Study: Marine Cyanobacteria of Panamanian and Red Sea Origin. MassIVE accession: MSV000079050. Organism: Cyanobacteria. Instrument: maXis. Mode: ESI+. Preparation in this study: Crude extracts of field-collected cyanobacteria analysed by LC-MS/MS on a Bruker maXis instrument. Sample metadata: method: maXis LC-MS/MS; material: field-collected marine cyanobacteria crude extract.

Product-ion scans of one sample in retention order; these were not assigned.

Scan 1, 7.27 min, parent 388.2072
	99.083=0.18
	130.041=0.13
	136.072=0.17
	139.110=0.14
	143.047=0.19
	149.023=1.00
	157.101=0.32
	163.111=0.14
	167.036=0.21
	175.109=0.21
	223.097=0.20
	229.113=0.11
	237.072=0.21
	247.136=0.17
	249.147=0.11
	261.143=0.16
	319.255=0.19
	330.239=0.14
	349.158=0.11
	354.246=0.14
	355.163=0.13
	365.151=0.13
	368.224=0.18
	369.214=0.13
	385.692=0.11
	386.183=0.11
	386.247=0.12

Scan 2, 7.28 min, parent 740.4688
	210.132=0.04
	317.211=0.04
	333.172=0.03
	334.230=0.03
	349.160=0.03
	368.191=0.02
	372.260=0.03
	373.234=0.18
	373.336=0.04
	374.097=0.04
	374.240=0.05
	375.250=0.47
	376.256=0.17
	377.253=0.05
	386.182=0.03
	386.412=0.03
	388.202=1.00
	389.204=0.42
	390.201=0.34
	391.202=0.09
	392.197=0.03
	402.230=0.03
	406.220=0.04
	443.190=0.02
	542.272=0.03
	583.614=0.04
	738.646=0.02
	740.467=0.03

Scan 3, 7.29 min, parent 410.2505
	105.068=0.05
	108.088=0.06
	119.087=0.14
	133.097=0.11
	147.086=0.10
	148.082=0.07
	149.087=0.08
	171.094=0.05
	182.072=0.09
	183.057=0.67
	184.066=0.15
	185.059=0.15
	186.057=0.10
	200.084=0.32
	201.088=0.06
	202.081=0.09
	317.247=0.05
	375.252=0.99
	376.253=0.37
	378.222=1.00
	379.224=0.26
	380.218=0.30
	380.293=0.06
	381.221=0.07
	394.273=0.07
	407.218=0.12
	408.218=0.10
	410.248=0.57

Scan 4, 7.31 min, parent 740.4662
	268.119=0.03
	289.175=0.03
	303.039=0.03
	303.118=0.04
	341.204=0.02
	349.221=0.02
	349.243=0.03
	355.147=0.04
	361.231=0.02
	367.186=0.04
	373.235=0.25
	374.243=0.07
	375.251=0.38
	376.254=0.06
	377.230=0.05
	378.234=0.04
	380.227=0.05
	388.201=1.00
	389.205=0.32
	390.200=0.45
	391.204=0.11
	391.249=0.04
	392.210=0.08
	417.243=0.03
	421.237=0.04

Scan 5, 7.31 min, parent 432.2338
	105.070=0.02
	119.089=0.04
	131.087=0.04
	133.006=0.02
	157.103=0.02
	164.111=0.02
	230.048=0.02
	270.083=0.03
	305.113=0.02
	351.254=0.02
	355.185=0.03
	396.257=0.02
	399.253=0.02
	432.228=1.00

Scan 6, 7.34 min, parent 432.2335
	151.069=0.03
	183.154=0.05
	185.078=0.06
	231.026=0.04
	396.250=0.04
	397.267=0.05
	399.248=0.04
	429.261=0.04
	429.298=0.04
	432.227=1.00

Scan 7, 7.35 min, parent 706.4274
	302.049=0.04
	313.156=0.02
	317.204=0.04
	319.226=0.03
	331.125=0.03
	341.212=0.05
	353.207=0.03
	357.172=0.06
	366.230=0.05
	375.249=0.05
	384.205=0.05
	384.259=0.04
	385.183=0.05
	386.185=0.02
	388.014=0.04
	388.201=1.00
	388.372=0.03
	389.206=0.28
	390.200=0.41
	390.302=0.03
	391.202=0.06
	391.248=0.03
	392.205=0.03
	395.211=0.02
	411.230=0.05
	416.227=0.03
	543.224=0.03
	704.411=0.03

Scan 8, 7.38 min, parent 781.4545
	237.184=0.04
	375.156=0.06
	375.244=0.07
	385.259=0.04
	388.200=1.00
	388.279=0.05
	389.205=0.32
	389.270=0.05
	390.202=0.35
	391.201=0.15
	392.214=0.06
	398.246=0.04
	402.212=0.05
	416.232=0.30
	417.234=0.16
	418.230=0.08
	418.272=0.05
	419.187=0.05
	419.232=0.10
	420.223=0.07
	422.249=0.04
	435.298=0.06
	487.656=0.07

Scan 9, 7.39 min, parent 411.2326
	120.042=0.08
	133.104=0.08
	140.071=0.06
	145.094=0.08
	147.081=0.09
	149.095=0.13
	157.105=0.06
	183.057=0.22
	185.050=0.10
	187.197=0.09
	200.088=0.05
	247.138=0.08
	263.119=0.08
	341.245=0.06
	355.136=0.07
	357.235=0.08
	369.109=0.08
	375.250=1.00
	376.255=0.29
	378.217=0.10
	379.220=0.11
	380.217=0.06
	383.250=0.15
	408.230=0.12
	409.235=0.16

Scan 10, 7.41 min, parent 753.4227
	388.201=1.00
	389.206=0.27
	390.199=0.31
	391.202=0.07
	402.226=0.04
	406.208=0.02
	435.311=0.02

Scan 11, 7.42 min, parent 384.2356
	119.087=0.14
	121.100=0.27
	130.039=0.12
	131.082=0.13
	133.064=0.15
	139.112=0.13
	143.049=0.12
	145.101=0.14
	157.100=0.17
	175.113=0.22
	176.118=0.12
	182.112=0.13
	189.131=0.13
	192.139=0.29
	193.080=0.14
	210.106=0.17
	211.090=0.25
	212.108=0.19
	213.087=0.21
	225.108=0.15
	227.100=0.31
	228.114=0.15
	354.217=0.54
	366.220=1.00
	367.222=0.16
	368.220=0.39
	382.233=0.28
	384.233=0.20

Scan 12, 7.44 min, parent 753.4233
	365.189=0.02
	366.208=0.02
	388.202=1.00
	389.206=0.32
	390.200=0.31
	391.202=0.08
	402.214=0.02
	408.222=0.02

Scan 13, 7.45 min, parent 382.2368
	119.083=0.08
	121.101=0.09
	122.094=0.09
	142.077=0.12
	147.116=0.12
	160.113=0.07
	171.116=0.12
	173.128=0.09
	175.111=0.28
	185.053=0.09
	189.130=0.21
	192.140=0.09
	207.110=0.07
	211.087=0.22
	214.125=0.24
	215.132=0.16
	225.105=0.47
	227.100=0.14
	228.119=0.10
	242.132=0.18
	307.176=0.08
	313.102=0.08
	363.689=0.08
	365.234=0.08
	366.218=0.83
	367.223=0.13
	380.237=1.00
	382.236=0.19

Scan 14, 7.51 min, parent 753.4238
	388.203=1.00
	389.205=0.30
	390.200=0.35
	391.202=0.06

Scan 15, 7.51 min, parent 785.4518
	139.092=0.06
	175.153=0.05
	375.247=0.04
	384.251=0.25
	385.251=0.06
	388.201=1.00
	389.202=0.31
	390.196=0.26
	391.206=0.13
	392.225=0.08
	417.259=0.06
	419.241=0.08
	420.104=0.04
	420.228=0.48
	421.232=0.12
	422.224=0.27
	423.158=0.03
	603.308=0.06
	782.458=0.04

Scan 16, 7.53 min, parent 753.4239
	388.203=1.00
	389.206=0.20
	390.200=0.25
	391.204=0.05

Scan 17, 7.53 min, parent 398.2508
	119.083=0.09
	121.101=0.06
	131.092=0.04
	155.057=0.09
	161.132=0.04
	171.118=0.09
	174.049=0.06
	177.127=0.06
	189.127=0.22
	191.145=0.05
	196.067=0.07
	197.108=0.05
	206.154=0.11
	213.104=0.05
	224.123=0.06
	225.105=0.36
	225.145=0.04
	226.110=0.09
	227.099=0.19
	242.128=0.16
	244.128=0.06
	274.147=0.04
	301.134=0.05
	344.256=0.09
	380.236=1.00
	381.239=0.49
	382.234=0.42
	396.665=0.05

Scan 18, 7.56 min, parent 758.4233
	373.236=0.02
	388.202=0.94
	389.205=0.57
	390.200=1.00
	391.203=0.32
	392.205=0.04
	404.244=0.02
	406.212=0.04

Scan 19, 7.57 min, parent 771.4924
	158.067=0.08
	323.161=0.10
	370.240=0.26
	371.244=0.11
	373.237=0.18
	374.226=0.06
	375.250=0.22
	376.257=0.09
	384.243=0.28
	388.202=1.00
	389.207=0.53
	390.198=0.80
	391.204=0.14
	402.219=0.14
	403.218=0.14
	404.214=0.29
	405.210=0.09
	406.209=0.54
	407.211=0.20
	408.219=0.16
	409.209=0.11
	410.226=0.14
	420.228=0.37
	421.225=0.08
	421.275=0.07
	422.230=0.10
	423.222=0.12
	771.483=0.54

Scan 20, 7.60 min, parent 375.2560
	119.085=0.01
	126.058=0.02
	129.013=0.01
	134.047=0.02
	143.002=0.01
	143.080=0.02
	157.097=0.01
	163.107=0.01
	171.115=0.02
	175.109=0.02
	195.005=0.01
	239.141=0.01
	239.174=0.01
	259.151=0.02
	275.197=0.01
	279.232=0.02
	289.144=0.02
	322.065=0.02
	333.200=0.02
	359.206=0.01
	372.721=0.03
	373.235=0.17
	375.251=1.00

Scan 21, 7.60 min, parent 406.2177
	133.104=0.05
	145.026=0.06
	171.116=0.04
	175.113=0.09
	191.057=0.06
	192.135=0.04
	244.012=0.06
	309.155=0.06
	313.222=0.05
	330.242=0.04
	370.234=0.22
	371.230=0.04
	403.221=0.06
	404.216=0.14
	406.212=1.00

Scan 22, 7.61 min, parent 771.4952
	206.044=0.08
	239.064=0.09
	249.193=0.07
	282.074=0.07
	370.238=0.28
	371.240=0.09
	375.165=0.07
	375.254=0.13
	376.248=0.10
	383.205=0.09
	384.211=0.07
	384.255=0.14
	385.239=0.08
	388.201=0.70
	389.205=0.25
	390.202=0.16
	391.204=0.11
	402.219=0.11
	403.214=0.09
	404.216=0.13
	406.211=1.00
	407.214=0.29
	408.212=0.42
	409.218=0.10
	420.231=0.24
	421.229=0.25
	469.320=0.07
	771.485=0.64

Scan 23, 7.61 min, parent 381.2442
	105.071=0.04
	121.100=0.06
	133.100=0.06
	138.049=0.03
	139.110=0.03
	147.116=0.09
	157.103=0.04
	158.111=0.03
	161.136=0.03
	175.112=0.12
	188.140=0.03
	189.125=0.10
	190.135=0.03
	192.137=0.05
	193.077=0.05
	210.107=0.06
	211.089=0.16
	213.099=0.03
	224.125=0.05
	225.107=0.11
	226.114=0.03
	227.104=0.09
	228.117=0.16
	242.130=0.05
	348.207=0.03
	366.220=1.00
	367.223=0.07
	381.244=0.10

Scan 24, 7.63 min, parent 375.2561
	98.059=0.01
	142.026=0.02
	168.144=0.01
	199.106=0.02
	200.974=0.02
	275.185=0.01
	289.143=0.01
	293.171=0.01
	299.194=0.01
	306.677=0.02
	317.215=0.02
	331.189=0.02
	333.202=0.03
	336.660=0.02
	373.191=0.02
	373.235=0.26
	375.251=1.00

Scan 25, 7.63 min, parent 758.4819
	175.111=0.03
	193.124=0.03
	309.788=0.03
	331.085=0.03
	334.203=0.03
	364.880=0.03
	370.236=0.21
	371.237=0.06
	373.236=0.18
	374.236=0.04
	375.249=0.36
	376.253=0.10
	377.264=0.04
	388.200=0.09
	389.204=0.03
	391.208=0.04
	402.219=0.05
	404.216=0.05
	404.822=0.04
	405.206=0.03
	406.213=1.00
	407.213=0.31
	408.211=0.33
	409.216=0.11
	410.230=0.03
	423.185=0.03
	520.760=0.03
	582.856=0.03

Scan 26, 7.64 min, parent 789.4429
	225.131=0.07
	239.129=0.05
	370.238=0.22
	371.235=0.08
	373.227=0.10
	375.248=0.19
	376.252=0.07
	385.248=0.05
	388.196=0.17
	389.295=0.05
	390.196=0.10
	402.220=0.22
	403.221=0.07
	404.216=0.07
	406.213=1.00
	407.213=0.40
	407.286=0.07
	408.209=0.67
	409.221=0.14
	410.216=0.06
	420.234=0.15
	422.219=0.10
	435.312=0.24
	436.314=0.15
	437.317=0.10
	439.276=0.05
	474.268=0.08
	478.265=0.05

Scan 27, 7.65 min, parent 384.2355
	105.069=0.05
	107.087=0.04
	121.101=0.04
	142.079=0.06
	145.102=0.05
	147.117=0.06
	157.101=0.12
	158.103=0.04
	160.088=0.05
	175.113=0.26
	189.127=0.07
	192.141=0.07
	210.105=0.12
	211.090=0.22
	212.102=0.05
	213.087=0.04
	227.102=0.05
	228.115=0.22
	229.120=0.04
	244.140=0.05
	330.244=0.05
	366.173=0.05
	366.220=1.00
	367.226=0.24
	368.219=0.25
	381.241=0.05
	382.232=0.20
	384.235=0.08

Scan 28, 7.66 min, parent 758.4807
	231.069=0.05
	347.151=0.04
	358.176=0.05
	370.236=0.19
	371.247=0.05
	372.744=0.06
	373.236=0.23
	374.236=0.03
	375.251=0.52
	376.255=0.09
	381.174=0.05
	388.204=0.13
	389.204=0.07
	390.201=0.13
	391.198=0.04
	402.212=0.27
	403.219=0.06
	404.214=0.20
	405.217=0.04
	406.212=1.00
	406.272=0.08
	407.217=0.34
	408.213=0.39
	409.215=0.07
	410.240=0.07
	420.229=0.03

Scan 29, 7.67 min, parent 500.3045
	98.059=0.57
	99.063=0.13
	126.054=0.13
	143.051=0.07
	147.031=0.08
	161.093=0.11
	165.088=0.05
	166.085=0.08
	190.085=0.07
	251.128=0.06
	291.226=0.05
	328.190=0.08
	333.204=0.18
	359.214=0.13
	360.207=0.07
	402.209=0.08
	485.350=0.15
	498.283=0.07
	500.299=1.00

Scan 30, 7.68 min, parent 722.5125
	327.170=0.06
	331.189=0.09
	333.200=0.04
	351.876=0.05
	355.132=0.06
	371.206=0.07
	373.237=0.53
	374.237=0.14
	375.250=1.00
	376.251=0.18
	388.181=0.04
	388.205=0.09
	389.206=0.07
	390.195=0.04
	422.220=0.04
	584.705=0.06
	705.537=0.04

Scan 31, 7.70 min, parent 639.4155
	149.098=0.02
	156.080=0.03
	186.088=0.02
	223.126=0.02
	251.099=0.02
	265.106=0.02
	269.110=0.03
	277.179=0.02
	288.132=0.02
	302.088=0.02
	307.183=0.02
	315.213=0.02
	324.191=0.03
	345.221=0.02
	351.164=0.02
	373.230=0.03
	388.201=0.03
	389.197=0.02
	391.199=0.03
	430.162=0.02
	475.227=0.02
	553.302=0.03
	566.236=0.02
	593.418=0.02
	628.942=0.02
	637.328=0.02
	637.461=0.02
	639.408=1.00

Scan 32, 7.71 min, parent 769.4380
	262.875=0.07
	287.119=0.07
	319.233=0.07
	325.076=0.06
	335.198=0.06
	366.239=0.12
	375.251=0.30
	376.256=0.07
	384.243=0.19
	385.261=0.20
	388.201=0.52
	389.206=0.31
	390.196=0.22
	391.206=0.07
	399.241=0.09
	400.244=0.09
	402.217=1.00
	403.219=0.27
	403.282=0.13
	404.165=0.06
	404.219=0.35
	405.172=0.10
	405.223=0.27
	406.212=0.13
	408.227=0.11
	420.225=0.32
	422.227=0.11
	425.212=0.06

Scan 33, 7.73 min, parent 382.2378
	97.061=0.07
	109.101=0.07
	121.099=0.10
	143.047=0.08
	147.088=0.09
	147.117=0.12
	149.133=0.09
	151.116=0.08
	156.063=0.08
	161.136=0.08
	171.118=0.11
	177.137=0.08
	189.127=0.20
	190.129=0.06
	206.150=0.23
	225.104=0.45
	227.101=0.19
	228.110=0.11
	242.129=0.32
	243.124=0.07
	244.124=0.16
	257.110=0.07
	303.153=0.07
	317.159=0.09
	325.174=0.08
	366.220=0.17
	380.235=1.00
	382.234=0.76

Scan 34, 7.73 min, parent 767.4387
	338.176=0.04
	350.022=0.05
	355.144=0.03
	368.214=0.03
	375.174=0.03
	375.250=0.21
	376.257=0.09
	380.219=0.03
	384.247=0.06
	388.203=0.31
	389.208=0.21
	390.200=0.13
	392.201=0.03
	399.248=0.10
	400.243=0.05
	401.266=0.07
	402.219=1.00
	403.218=0.21
	404.218=0.15
	405.223=0.06
	406.173=0.03
	419.176=0.03
	420.238=0.06
	421.226=0.03
	435.307=0.03
	485.160=0.04
	500.395=0.04
	635.248=0.04

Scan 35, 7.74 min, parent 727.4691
	133.100=0.04
	175.116=0.04
	211.100=0.04
	213.084=0.02
	228.114=0.04
	277.174=0.03
	333.199=0.05
	360.289=0.03
	363.228=0.04
	366.218=0.11
	367.219=0.07
	373.233=0.02
	374.230=0.03
	375.252=1.00
	376.254=0.33
	377.261=0.07
	378.271=0.04
	379.214=0.03
	388.202=0.12
	389.203=0.03
	390.198=0.05
	391.202=0.03
	392.224=0.03
	453.167=0.03
	678.642=0.04

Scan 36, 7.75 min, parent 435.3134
	174.136=0.05
	263.146=0.03
	267.049=0.05
	270.108=0.04
	275.196=0.03
	302.125=0.05
	389.252=0.05
	399.251=0.11
	400.257=0.04
	405.191=0.05
	435.307=1.00

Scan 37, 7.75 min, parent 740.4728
	157.094=0.02
	181.058=0.02
	207.050=0.02
	273.168=0.02
	302.188=0.02
	322.272=0.02
	333.197=0.03
	351.199=0.03
	366.218=0.02
	373.234=0.05
	375.253=0.69
	376.253=0.22
	377.260=0.06
	381.823=0.02
	383.885=0.02
	388.202=1.00
	389.205=0.32
	390.200=0.36
	391.205=0.13
	392.222=0.04
	413.262=0.02
	472.994=0.02
	507.284=0.02
	582.257=0.02
	597.763=0.02

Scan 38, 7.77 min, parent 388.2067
	97.066=0.07
	125.017=0.06
	149.024=0.09
	159.115=0.05
	160.054=0.06
	167.040=0.05
	192.139=0.09
	225.161=0.04
	231.087=0.07
	257.191=0.04
	262.151=0.07
	299.134=0.05
	368.212=0.04
	385.275=0.05
	388.201=1.00

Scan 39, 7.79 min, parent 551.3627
	111.041=0.01
	126.053=0.01
	127.032=0.01
	142.054=0.01
	155.071=0.01
	183.082=0.01
	186.082=0.01
	199.092=0.02
	200.104=0.01
	214.123=0.01
	215.091=0.02
	219.073=0.01
	237.090=0.01
	243.124=0.01
	271.153=0.01
	279.076=0.01
	287.147=0.01
	303.137=0.01
	331.170=0.01
	349.188=0.01
	369.232=0.01
	425.215=0.02
	465.242=0.04
	466.243=0.01
	467.255=0.01
	531.381=0.01
	538.158=0.01
	551.356=1.00

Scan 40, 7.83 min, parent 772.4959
	126.060=0.07
	239.125=0.06
	269.096=0.05
	357.232=0.06
	363.225=0.05
	375.250=0.70
	376.018=0.05
	376.253=0.25
	377.261=0.07
	384.250=0.46
	385.252=0.11
	386.252=0.06
	402.221=0.11
	417.256=0.05
	419.194=0.08
	419.245=0.07
	420.229=1.00
	421.230=0.30
	421.280=0.05
	421.345=0.06
	422.224=0.49
	423.227=0.07
	435.309=0.05
	436.310=0.05
	457.206=0.06
	472.232=0.07
	526.357=0.06

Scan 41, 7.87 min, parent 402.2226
	103.065=0.25
	105.070=0.39
	131.086=0.52
	139.111=0.27
	149.095=0.15
	171.116=0.20
	187.159=0.25
	189.142=0.21
	206.154=0.26
	217.113=0.37
	226.133=0.18
	227.100=0.36
	232.143=0.31
	234.146=0.21
	244.129=0.18
	267.213=0.18
	269.094=0.17
	296.332=0.24
	303.230=0.36
	326.681=0.24
	327.188=0.15
	368.236=1.00
	382.231=0.55
	399.249=0.40
	400.255=0.34

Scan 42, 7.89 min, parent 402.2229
	109.101=0.50
	123.099=0.37
	131.084=0.56
	133.097=0.55
	136.119=0.28
	137.097=0.34
	157.101=0.26
	161.132=0.50
	168.102=0.27
	171.114=0.43
	173.030=0.32
	189.126=0.87
	190.149=0.28
	206.158=0.49
	215.118=0.97
	227.101=0.71
	232.140=0.26
	269.134=0.35
	280.145=0.30
	295.153=0.31
	344.252=0.42
	360.196=0.32
	368.235=0.42
	382.230=1.00
	383.230=0.40
	399.251=0.78
	400.245=0.71
	400.307=0.32

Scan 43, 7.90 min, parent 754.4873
	333.203=0.02
	375.251=0.39
	376.255=0.13
	377.253=0.03
	380.232=0.02
	399.254=0.03
	400.256=0.04
	402.217=1.00
	403.222=0.33
	403.269=0.03
	404.217=0.33
	405.220=0.07
	406.218=0.02
	429.187=0.02
	586.347=0.02

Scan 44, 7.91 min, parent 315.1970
	107.084=0.11
	131.079=0.07
	175.147=0.08
	235.170=0.07
	275.198=0.10
	299.203=0.06
	313.144=0.08
	313.186=0.06
	315.195=1.00

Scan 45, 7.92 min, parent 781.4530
	375.250=0.07
	402.218=1.00
	403.219=0.25
	404.215=0.26
	405.217=0.12
	426.200=0.02
	428.189=0.03
	478.116=0.03
	781.460=0.03

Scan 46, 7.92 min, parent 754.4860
	375.251=0.41
	376.251=0.11
	380.238=0.03
	399.252=0.04
	402.219=1.00
	403.221=0.26
	404.216=0.37
	405.219=0.14

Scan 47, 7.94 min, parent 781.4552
	257.124=0.06
	366.222=0.05
	372.241=0.07
	375.252=0.37
	376.254=0.20
	399.249=0.23
	400.256=0.05
	402.216=1.00
	402.319=0.05
	403.221=0.65
	404.215=0.20
	405.215=0.07
	425.225=0.06
	425.272=0.06
	426.204=0.11
	427.196=0.05
	428.189=0.16
	431.192=0.06
	433.196=0.05
	433.226=0.05
	435.311=0.17
	445.201=0.08

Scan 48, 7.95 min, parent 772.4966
	208.144=0.08
	215.053=0.06
	273.113=0.04
	277.991=0.05
	349.210=0.05
	375.252=0.36
	376.255=0.09
	377.256=0.05
	384.251=0.44
	385.255=0.16
	386.261=0.04
	399.252=0.06
	418.250=0.05
	419.242=0.07
	419.277=0.04
	420.227=1.00
	421.232=0.38
	422.229=0.43
	422.293=0.04
	423.231=0.11
	424.230=0.07
	432.257=0.05
	454.252=0.05
	504.081=0.06

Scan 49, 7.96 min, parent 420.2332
	95.084=0.09
	109.100=0.06
	117.071=0.07
	119.086=0.10
	121.102=0.08
	123.081=0.18
	124.034=0.07
	131.093=0.12
	145.103=0.07
	147.115=0.12
	149.092=0.06
	159.117=0.08
	161.131=0.09
	165.115=0.07
	172.116=0.07
	175.102=0.06
	189.126=0.10
	206.156=0.13
	208.081=0.08
	219.107=0.07
	258.196=0.07
	275.202=0.09
	317.240=0.09
	357.120=0.08
	384.249=0.48
	385.254=0.22
	415.236=0.07
	420.228=1.00

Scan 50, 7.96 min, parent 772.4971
	189.124=0.02
	207.138=0.03
	304.290=0.03
	344.251=0.02
	373.242=0.03
	375.250=0.33
	376.255=0.09
	377.257=0.06
	377.869=0.03
	384.250=0.58
	385.252=0.13
	389.191=0.03
	418.245=0.02
	419.268=0.02
	420.228=1.00
	421.231=0.30
	422.226=0.41
	422.305=0.02
	423.227=0.17
	424.236=0.02

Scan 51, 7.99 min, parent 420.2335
	105.072=0.02
	109.104=0.02
	119.085=0.02
	123.089=0.04
	137.132=0.02
	151.121=0.03
	161.128=0.02
	164.113=0.02
	165.127=0.02
	171.113=0.06
	189.125=0.05
	225.163=0.04
	275.201=0.02
	276.205=0.04
	301.206=0.02
	323.251=0.03
	358.123=0.02
	383.218=0.03
	384.253=0.23
	385.167=0.04
	385.255=0.03
	420.229=1.00
